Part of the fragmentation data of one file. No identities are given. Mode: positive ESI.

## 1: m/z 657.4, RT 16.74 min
intense, 40-100%: 556.3 595.3 639.2. moderate, 10-40%: 557.3 596.3 613.3 640.3. faint, 0-10%: 318.3 336.1 362.1 449.2 450.3 459.4 477.1 510.3 511.2 528.2 538.1 539.3 542.2 543.3 593.3 594.3 614.3 621.3 622.3 638.2 646.7.

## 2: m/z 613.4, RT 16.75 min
intense, 40-100%: 292.0 556.2. moderate, 10-40%: 405.2 557.4 595.3. faint, 0-10%: 266.0 274.2 293.4 362.3 406.3 415.3 422.9 441.1 456.4 459.3 460.5 484.3 485.4 502.0 510.2 538.2 539.4 551.3 567.5 569.3 594.1 596.4 603.9.

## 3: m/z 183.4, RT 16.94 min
intense, 40-100%: 165.0. moderate, 10-40%: 136.0 165.9. faint, 0-10%: 109.0 137.0 155.0 164.0.

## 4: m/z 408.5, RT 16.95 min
intense, 40-100%: 250.1 266.1 362.3 389.1 390.1. moderate, 10-40%: 220.1 221.0 222.2 249.0 261.0 277.0 294.2 318.1 365.2 372.2 376.2 391.1 393.3 398.2 398.8 399.9. faint, 0-10%: 240.1 248.1 308.1 363.1 364.2 377.1 392.1.

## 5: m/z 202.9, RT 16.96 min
intense, 40-100%: 184.9. moderate, 10-40%: 112.9 131.9 142.9 157.0 185.9 193.2 193.9. faint, 0-10%: 73.9 84.0 85.5 87.9 117.8 120.8 129.9 141.9 143.8 146.9 156.1 157.9 158.8 160.8 173.1 174.1 175.0 179.6 184.1 192.4.

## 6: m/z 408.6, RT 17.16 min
intense, 40-100%: 221.0 249.1 250.1 266.1 362.3 389.2 390.1 391.1. moderate, 10-40%: 220.1 222.2 248.1 276.9 294.1 308.1 318.1 365.1 372.1 376.3 377.3 393.2 398.2 398.7 399.5. faint, 0-10%: 240.1 261.1 321.1 334.3 363.3.

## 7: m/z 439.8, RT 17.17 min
intense, 40-100%: 211.0 229.1 324.1 326.1. moderate, 10-40%: 213.0 230.0 244.1 325.2 327.1 421.2 422.2. faint, 0-10%: 183.0 212.0 259.0 277.0 293.0 308.1 311.1 342.1 348.9 379.1 393.0 394.0 395.3 420.2 423.2 429.4 430.7.

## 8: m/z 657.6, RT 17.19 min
intense, 40-100%: 556.3 595.4 639.2. moderate, 10-40%: 557.3 613.2. faint, 0-10%: 336.2 362.2 441.2 449.2 459.4 510.3 525.1 528.2 529.2 538.1 542.3 558.3 593.3 596.4 612.2 614.3 621.4 638.2 640.2.

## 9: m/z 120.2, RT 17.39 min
intense, 40-100%: 73.9 101.8. moderate, 10-40%: 71.8 72.9. faint, 0-10%: 58.8 59.8 91.0 92.8 93.8 102.8.

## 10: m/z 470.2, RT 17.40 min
intense, 40-100%: 451.2 452.1. moderate, 10-40%: 260.3 289.0 322.2 324.2 350.2 355.2 356.1 357.1 365.2 379.2 425.1 426.2 434.1 440.1 453.3 460.3 461.0. faint, 0-10%: 244.2 323.1 337.2 338.1 340.1 354.2 409.1 410.0 427.1.

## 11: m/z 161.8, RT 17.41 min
intense, 40-100%: 142.9 143.9. moderate, 10-40%: 59.8 102.8 114.9. faint, 0-10%: 89.9 101.0 101.9 112.9 116.0 117.9 119.0 119.9 124.9 130.0 132.9 133.9 135.1 144.9.

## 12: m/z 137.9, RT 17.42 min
intense, 40-100%: 80.9 119.9 120.9. moderate, 10-40%: 56.8 93.9 94.8 95.8 108.8 109.9 117.3 118.9 126.2. faint, 0-10%: 55.9 72.0 81.9 92.0 93.0 96.8 103.2 108.0 112.1 114.3 123.0 123.9 125.3 127.3 128.2 129.1.

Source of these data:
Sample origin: Streptomyces coelicolor
Instrument: LTQ FT
Preparation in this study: nanoDESI-MS directly from colonies on agar; polar and non-polar extraction solvents; LTQ FT instrument.
Sample: material: colony on agar; treatment: untreated control; method: nanoDESI-MS polar
Dataset: Streptomyces coelicolor vs. bacterial signaling molecules
